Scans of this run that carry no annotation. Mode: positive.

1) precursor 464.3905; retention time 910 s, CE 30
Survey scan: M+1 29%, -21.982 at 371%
# m/e, Abund
74.9222, 17
125.0070, 19
139.9130, 17
272.8150, 18
464.3884, 100

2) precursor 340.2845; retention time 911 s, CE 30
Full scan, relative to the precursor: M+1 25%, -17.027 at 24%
# m/e, Abund
60.0023, 38
60.0452, 75
69.0706, 75
71.0863, 61
75.8728, 33
83.0864, 100
97.1018, 54
111.1167, 47
170.8802, 37
255.8083, 41
298.2744, 47
325.8419, 45

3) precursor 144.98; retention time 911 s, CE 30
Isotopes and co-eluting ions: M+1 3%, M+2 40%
# m/e, Abund
59.0615, 4
62.9300, 17
80.9404, 1
85.0404, 1
99.0445, 1
103.9559, 3
121.9666, 100
122.9700, 2
144.9827, 11

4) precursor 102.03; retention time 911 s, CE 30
# m/e, Abund
59.0613, 44
60.0452, 100
61.0404, 3
61.0486, 5

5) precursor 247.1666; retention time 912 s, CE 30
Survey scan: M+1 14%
# m/e, Abund
124.0876, 100
125.0907, 4
148.0880, 4
165.1140, 4
189.1150, 1
206.1415, 1

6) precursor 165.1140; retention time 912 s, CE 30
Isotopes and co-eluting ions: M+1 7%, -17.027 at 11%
# m/e, Abund
83.0612, 5
84.0449, 1
92.1063, 3
107.0612, 28
109.1019, 2
120.0810, 1
123.0926, 2
124.0875, 100
125.0714, 8
125.0825, 10
148.0872, 51
149.0715, 2
165.1142, 18

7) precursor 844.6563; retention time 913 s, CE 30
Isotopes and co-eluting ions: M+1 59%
# m/e, Abund
86.0974, 6
184.0740, 100
185.0773, 1

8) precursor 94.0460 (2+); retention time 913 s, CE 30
# m/e, Abund
51.7938, 8
54.0350, 100
57.7414, 8
67.0554, 14
70.0657, 8
71.0300, 50
71.5309, 11
80.0353, 34
85.4977, 9
96.0456, 8
121.9897, 9
158.5688, 9
183.3192, 9

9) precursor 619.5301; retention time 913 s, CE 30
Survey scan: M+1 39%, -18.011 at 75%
# m/e, Abund
55.0549, 61
67.0550, 76
69.0706, 57
81.0706, 87
83.0864, 75
95.0861, 100
121.1017, 68
123.1174, 84
135.1177, 69
167.9765, 56
175.0581, 53
364.3993, 62
419.4411, 64
508.9323, 65

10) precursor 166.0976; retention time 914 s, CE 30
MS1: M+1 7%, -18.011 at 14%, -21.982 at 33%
# m/e, Abund
59.0616, 1
83.0613, 4
84.9608, 11
93.1072, 1
102.9710, 1
107.0613, 15
124.0878, 100
125.0718, 9
125.0834, 16
125.0914, 6
148.0877, 19
149.0712, 2
149.0820, 1
166.0986, 36

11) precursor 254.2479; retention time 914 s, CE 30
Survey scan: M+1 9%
# m/e, Abund
55.0552, 13
57.0711, 79
69.0711, 75
71.0866, 20
81.0708, 18
83.0865, 100
92.1005, 11
95.0865, 37
97.0660, 14
97.1021, 79
109.1027, 19
111.0814, 12
111.1175, 13
114.0925, 19
125.0973, 16
135.1178, 14
149.1332, 15
153.1269, 10
163.1498, 11
212.2393, 9
219.2121, 14
254.2486, 56

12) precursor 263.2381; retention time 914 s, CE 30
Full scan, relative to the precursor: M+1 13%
# m/e, Abund
57.0710, 19
67.0553, 68
69.0711, 35
71.0864, 11
81.0709, 100
83.0867, 11
91.0553, 15
92.0997, 17
93.0709, 18
95.0867, 90
97.0658, 31
97.1022, 14
107.0865, 16
109.1018, 47
119.0867, 11
121.1021, 10
122.0423, 9
123.1173, 13
133.1018, 41
135.1181, 10
137.1334, 11
147.1164, 11
151.1487, 11
161.1344, 14
163.1491, 11
245.2264, 21
263.2368, 20

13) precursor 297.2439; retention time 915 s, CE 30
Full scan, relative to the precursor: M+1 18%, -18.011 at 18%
# m/e, Abund
55.0552, 36
57.0709, 25
67.0552, 55
69.0709, 83
71.0502, 27
71.0862, 33
79.0554, 12
81.0707, 78
83.0863, 55
87.0452, 28
92.1064, 17
93.0704, 67
95.0863, 100
97.1020, 54
107.0863, 60
109.1017, 53
113.0605, 52
119.0865, 15
121.1017, 83
123.1175, 23
125.0606, 10
131.0863, 11
133.1014, 14
135.0807, 14
135.1173, 42
137.0963, 26
137.1328, 15
149.0971, 38
149.1334, 12
219.2116, 14
233.2271, 25
243.2114, 27
251.2368, 35
253.2518, 11
261.2221, 16
279.2333, 39

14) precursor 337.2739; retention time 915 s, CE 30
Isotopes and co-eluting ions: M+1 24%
# m/e, Abund
55.0552, 33
57.0344, 34
57.0709, 13
67.0552, 76
69.0709, 73
71.0864, 6
79.0549, 14
81.0706, 100
83.0862, 50
85.0654, 5
85.1020, 5
91.0548, 10
93.0705, 28
95.0863, 98
97.0655, 8
97.1018, 29
105.0704, 11
107.0862, 22
109.1018, 55
111.0810, 7
111.1176, 8
119.0860, 13
121.1017, 21
123.1175, 27
133.1016, 17
135.1173, 13
137.1328, 11
147.1173, 14
149.1332, 10
161.1324, 10
163.1487, 10
175.1485, 7
189.1645, 5
245.2278, 9
263.2383, 13
337.2750, 41

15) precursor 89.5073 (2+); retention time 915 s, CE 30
# m/e, Abund
57.4788, 24
72.0494, 26
72.0816, 100
81.4590, 23
92.1062, 39
97.2304, 22
112.9577, 23
129.0710, 25
147.4523, 22

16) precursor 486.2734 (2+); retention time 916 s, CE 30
# m/e, Abund
69.0706, 6
71.0865, 4
73.0292, 8
75.2237, 5
81.0347, 4
81.0705, 19
83.0864, 6
85.0290, 27
91.0398, 23
95.0862, 15
97.0291, 20
97.1017, 8
103.0400, 4
109.0371, 3
109.1013, 8
117.5024, 3
122.6313, 5
123.1169, 6
127.0390, 4
151.3860, 4
186.9694, 100
187.9704, 5
204.9797, 16
216.9804, 18
234.9887, 6
313.2745, 23
329.1806, 5
333.1494, 5
335.1672, 91
336.1711, 23
337.2737, 46
351.1652, 4
385.2009, 5
530.9830, 4
838.7070, 4

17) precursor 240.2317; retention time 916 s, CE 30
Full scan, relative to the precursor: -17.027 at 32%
# m/e, Abund
57.0707, 42
58.0659, 41
69.0706, 100
71.0860, 30
83.0863, 46
97.1014, 56
111.1169, 46
111.9595, 27
198.2212, 54

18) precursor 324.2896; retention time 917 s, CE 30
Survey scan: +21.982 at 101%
# m/e, Abund
57.0704, 77
81.0709, 100
83.0862, 71
91.0400, 79
95.0866, 65
97.1019, 69
102.9134, 74
135.1166, 86
286.0819, 67

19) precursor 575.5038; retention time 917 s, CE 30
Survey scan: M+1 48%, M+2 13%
# m/e, Abund
55.0551, 14
57.0709, 56
67.0551, 54
69.0707, 24
71.0865, 59
79.0549, 10
81.0706, 86
82.0738, 2
83.0863, 36
85.1020, 35
91.0549, 5
93.0705, 14
95.0863, 100
97.1018, 14
99.0814, 3
99.1172, 2
105.0704, 5
107.0860, 12
109.1016, 54
111.1172, 3
119.0860, 7
121.1019, 15
123.1177, 28
133.1015, 8
135.1168, 9
137.1329, 12
147.1172, 8
149.1326, 5
151.1481, 5
161.1333, 7
163.1490, 3
175.1486, 5
245.2271, 3
263.2378, 12
313.2746, 5
575.5055, 5

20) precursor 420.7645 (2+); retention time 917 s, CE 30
# m/e, Abund
71.0861, 5
72.2301, 5
72.5122, 5
86.0973, 60
117.4759, 4
121.4026, 4
163.0157, 12
184.0733, 5
333.1498, 34
335.1677, 100
336.1690, 20
391.6645, 5
401.4904, 6
447.2858, 21
502.3309, 10
506.3617, 89
507.3659, 19

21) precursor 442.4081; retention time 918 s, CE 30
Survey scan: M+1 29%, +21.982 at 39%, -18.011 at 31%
# m/e, Abund
83.0731, 2
85.1019, 2
86.0972, 5
93.0371, 5
158.1363, 23
171.0050, 2
176.1465, 46
177.8248, 2
280.9646, 2
287.3591, 3
335.1705, 5
424.3985, 100
425.4011, 21

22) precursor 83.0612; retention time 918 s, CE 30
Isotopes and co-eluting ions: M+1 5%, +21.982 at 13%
# m/e, Abund
83.0610, 100

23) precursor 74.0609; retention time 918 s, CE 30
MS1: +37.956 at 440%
# m/e, Abund
56.0505, 35
57.0344, 16
58.0295, 2
63.0701, 2
63.7232, 2
74.0608, 100

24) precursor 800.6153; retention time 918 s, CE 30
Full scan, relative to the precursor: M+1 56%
# m/e, Abund
60.0816, 1
86.0972, 8
125.0006, 3
184.0736, 100
185.0771, 4

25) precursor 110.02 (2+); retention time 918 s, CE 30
# m/e, Abund
66.4915, 1
72.9381, 3
77.9995, 5
86.0071, 3
86.5063, 3
87.0048, 100
87.5063, 8
88.0049, 1
96.0100, 24
96.5115, 1
97.0106, 2
98.5127, 12
99.0142, 2
105.0154, 1
112.9666, 1
113.9642, 21
131.9747, 16

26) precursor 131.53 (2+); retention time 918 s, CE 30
# m/e, Abund
77.9996, 4
78.9995, 3
86.0971, 3
87.0048, 100
87.5063, 11
88.0049, 49
89.0026, 16
89.5073, 2
90.5076, 2
90.9773, 3
96.0101, 23
96.5110, 2
97.0102, 76
97.5125, 4
98.0079, 26
98.5128, 30
99.0137, 2
99.5127, 43
100.0146, 2
100.5107, 15
106.0153, 10
107.0131, 3
108.5179, 18
109.5158, 8
110.0206, 4
111.0210, 9
112.0189, 3
113.9642, 14
115.9645, 8
116.9726, 4
117.9599, 2
133.9751, 10
135.9700, 3
138.9801, 5
154.9909, 3
156.9911, 2

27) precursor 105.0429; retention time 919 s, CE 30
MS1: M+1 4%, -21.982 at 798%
# m/e, Abund
58.0660, 14
60.0816, 13
64.0167, 100
92.1025, 22

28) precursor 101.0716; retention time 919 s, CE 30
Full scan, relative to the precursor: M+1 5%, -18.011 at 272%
# m/e, Abund
59.0614, 41
60.0453, 100
61.0405, 1
61.0487, 2
101.0717, 1

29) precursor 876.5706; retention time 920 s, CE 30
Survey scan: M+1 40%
# m/e, Abund
86.0974, 29
88.9944, 4
92.1030, 32
95.0859, 4
146.9821, 100
184.0735, 7
216.9713, 4
271.9581, 4
502.3366, 4
534.7173, 4
550.7502, 5
603.5401, 23
625.5158, 57
626.5129, 5
628.9492, 4
686.2902, 4

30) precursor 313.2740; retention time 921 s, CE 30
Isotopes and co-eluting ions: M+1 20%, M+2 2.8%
# m/e, Abund
55.0551, 8
57.0344, 32
57.0708, 100
58.0742, 3
67.0550, 14
69.0707, 18
71.0864, 92
72.0897, 1
81.0706, 25
83.0496, 1
83.0862, 28
85.1019, 54
86.1051, 1
89.0605, 7
92.1028, 5
95.0862, 40
96.0896, 1
97.1018, 14
99.1175, 3
101.0602, 1
103.0759, 5
109.1015, 24
111.1174, 3
117.0911, 1
121.1017, 3
123.1172, 8
137.1327, 4
239.2374, 3
257.2484, 8
313.2744, 38

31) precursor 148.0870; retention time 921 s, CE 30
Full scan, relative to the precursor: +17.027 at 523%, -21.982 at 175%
# m/e, Abund
64.9281, 23
84.0451, 10
92.1027, 21
95.8778, 2
107.0613, 3
123.9648, 100
124.0163, 2
124.9682, 5
148.0867, 39

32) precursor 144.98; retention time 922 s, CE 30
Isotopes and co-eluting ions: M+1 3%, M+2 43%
# m/e, Abund
59.0613, 4
60.0453, 1
62.9300, 20
80.9402, 1
85.0402, 1
99.0450, 1
103.9559, 3
121.9667, 100
122.9701, 2
144.9828, 11

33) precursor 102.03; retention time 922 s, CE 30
# m/e, Abund
59.0614, 43
60.0453, 100
61.0402, 3
61.0487, 5

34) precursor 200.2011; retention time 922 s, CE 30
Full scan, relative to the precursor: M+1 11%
# m/e, Abund
57.0709, 4
65.9949, 1
69.0707, 3
71.0864, 6
72.0452, 3
74.0609, 3
81.0707, 1
85.1020, 3
90.9775, 3
92.1000, 1
92.1045, 1
111.1178, 1
112.1125, 1
114.0921, 1
130.1229, 1
158.1547, 1
200.2019, 100

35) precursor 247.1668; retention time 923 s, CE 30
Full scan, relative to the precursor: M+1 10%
# m/e, Abund
92.1002, 1
92.1061, 1
124.0875, 100
125.0914, 5
148.0872, 4
165.1140, 3
189.1140, 2
206.1401, 1

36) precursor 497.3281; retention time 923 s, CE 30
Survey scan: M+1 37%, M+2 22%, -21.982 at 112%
# m/e, Abund
67.0080, 6
80.0353, 6
92.1006, 14
104.1076, 11
173.0247, 100
182.9012, 6
184.0739, 12
324.1620, 6
370.0001, 6
397.2746, 8

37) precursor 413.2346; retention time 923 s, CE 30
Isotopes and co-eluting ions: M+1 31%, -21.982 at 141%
# m/e, Abund
54.9971, 16
67.0671, 13
67.9685, 15
86.0973, 73
92.1013, 48
92.1060, 21
119.9731, 21
159.0096, 100
319.1963, 19
337.2057, 76

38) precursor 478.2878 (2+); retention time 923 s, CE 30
# m/e, Abund
73.0298, 86
73.6861, 50
85.1019, 62
228.0583, 62
307.1837, 56
319.5513, 62
337.2057, 100
337.2759, 84
350.6671, 59
396.9217, 55
442.6055, 63
465.8393, 64
475.6924, 68

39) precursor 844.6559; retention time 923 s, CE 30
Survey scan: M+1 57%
# m/e, Abund
86.0973, 4
92.1024, 2
184.0739, 100
185.0764, 2

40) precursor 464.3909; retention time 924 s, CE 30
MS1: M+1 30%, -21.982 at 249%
# m/e, Abund
59.0614, 100
60.0677, 10
295.9981, 10
377.7734, 12
464.3920, 15

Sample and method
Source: Zea mays
Mass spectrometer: Thermo Q Exactive Orbitrap
Treatment: control temperature (normal day / normal night)
Time: 16 days after pollination
Method: positive mode
Material: Maize kernel
Sample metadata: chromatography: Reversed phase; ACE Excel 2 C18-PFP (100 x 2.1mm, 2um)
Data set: 2014 Biotron Experiment Metabolites
Repository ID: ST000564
